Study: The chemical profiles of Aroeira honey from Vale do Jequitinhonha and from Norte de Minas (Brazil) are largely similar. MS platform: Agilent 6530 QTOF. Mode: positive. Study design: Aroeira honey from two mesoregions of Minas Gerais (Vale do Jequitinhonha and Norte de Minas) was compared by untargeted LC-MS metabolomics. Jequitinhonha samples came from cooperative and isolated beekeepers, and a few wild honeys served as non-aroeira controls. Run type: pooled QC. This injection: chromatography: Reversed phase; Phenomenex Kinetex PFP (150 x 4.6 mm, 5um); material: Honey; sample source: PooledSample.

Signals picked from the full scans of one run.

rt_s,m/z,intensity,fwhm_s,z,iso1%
321,127.040,2.0e3,16,-,-
321,414.273,1.5e3,8,-,-
321,134.941,1.4e3,6,-,-
321,188.880,1.3e3,17,-,-
321,132.043,1.3e3,5,-,-
322,116.929,1.2e3,7,-,-
322,178.095,1.2e3,5,-,-
322,233.136,1.2e3,11,-,-
323,312.235,1.1e3,5,-,-
324,330.154,1.1e3,4,-,-
324,141.002,2.6e3,68,-,-
325,181.098,2.3e3,8,-,-
326,316.994,1.8e3,12,-,-
326,237.087,3.3e3,6,-,-
326,287.110,2.8e3,17,-,-
326,140.956,2.0e3,23,-,-
326,244.944,1.6e3,6,-,-
326,118.065,1.6e3,7,-,-
327,128.050,2.2e3,5,-,-
327,182.997,1.9e3,7,-,-
327,178.098,1.6e3,6,-,-
328,219.077,1.5e3,4,-,-
328,259.072,1.4e3,6,-,-
328,148.039,1.3e3,7,-,-
328,311.139,1.2e3,7,-,-
328,438.198,1.9e3,14,-,-
328,136.992,1.3e3,5,-,-
328,223.063,1.3e3,7,-,-
328,180.977,1.2e3,6,-,-
329,127.073,1.2e3,21,-,-
329,194.081,1.1e3,7,-,-
329,234.909,1.2e3,16,-,-
330,166.959,1.7e3,27,-,-
330,141.960,1.1e3,15,-,-
330,312.144,2.3e3,5,-,-
331,331.101,1.8e3,7,-,-
331,136.075,1.1e3,5,-,-
331,315.157,1.5e3,15,-,-
332,194.118,1.7e3,12,-,-
332,309.123,1.4e3,9,-,-
332,405.128,1.3e3,8,-,-
332,109.944,1.3e3,5,-,-
332,324.143,1.1e3,7,-,-
332,456.208,3.1e3,21,-,-
332,365.133,1.4e3,6,-,-
332,159.026,1.1e3,6,-,-
333,106.065,4.7e3,22,-,-
333,412.217,3.1e3,6,-,-
333,414.268,1.6e3,10,-,-
333,217.105,1.1e3,7,-,-
333,221.092,1.6e3,9,-,-
333,111.043,1.3e3,8,-,-
334,263.101,1.7e3,6,-,-
334,306.078,1.5e3,6,-,-
334,159.028,1.3e3,5,-,-
334,178.086,1.2e3,6,-,-
334,116.931,1.1e3,11,-,-
334,306.135,4.8e3,5,1,17
334,291.071,1.8e3,6,-,-
334,203.081,1.5e3,6,-,-
335,326.129,1.3e3,8,-,-
335,137.964,1.2e3,6,-,-
335,126.966,1.1e3,7,-,-
336,102.128,2.6e3,29,-,-
336,382.147,1.9e3,21,-,-
336,154.975,1.2e3,10,-,-
337,124.040,1.6e3,45,-,-
337,170.081,1.3e3,5,-,-
337,142.948,1.3e3,27,-,-
337,116.071,1.2e3,7,-,-
338,320.117,1.5e3,4,-,-
338,311.139,1.2e3,9,-,-
338,162.103,4.4e3,5,-,-
338,152.108,1.3e3,4,-,-
338,206.096,1.2e3,4,-,-
339,103.054,2.2e3,6,-,-
339,315.155,1.1e3,7,-,-
341,118.065,1.8e3,4,-,-
341,441.803,1.5e3,7,-,-
341,180.103,1.5e3,4,-,-
341,340.138,1.4e3,9,1,31
341,144.065,1.3e3,9,-,-
341,339.155,1.4e3,5,-,-
341,223.062,1.2e3,8,-,-
341,252.123,1.2e3,6,-,-
342,229.058,3.4e3,4,-,-
342,320.114,2.4e3,8,-,-
343,365.108,1.3e3,4,-,-
343,140.956,2.6e3,17,-,-
343,124.964,1.2e3,28,-,-
344,128.951,2.4e3,96,-,-
344,141.959,1.1e3,7,-,-
344,309.123,1.4e3,19,-,-
344,294.153,1.1e3,4,-,-
345,231.077,2.3e3,7,-,-
345,111.045,1.1e3,4,-,-
345,204.056,1.1e3,10,-,-
345,130.065,1.8e3,6,-,-
346,244.943,2.1e3,12,-,-
346,313.089,1.1e3,7,-,-
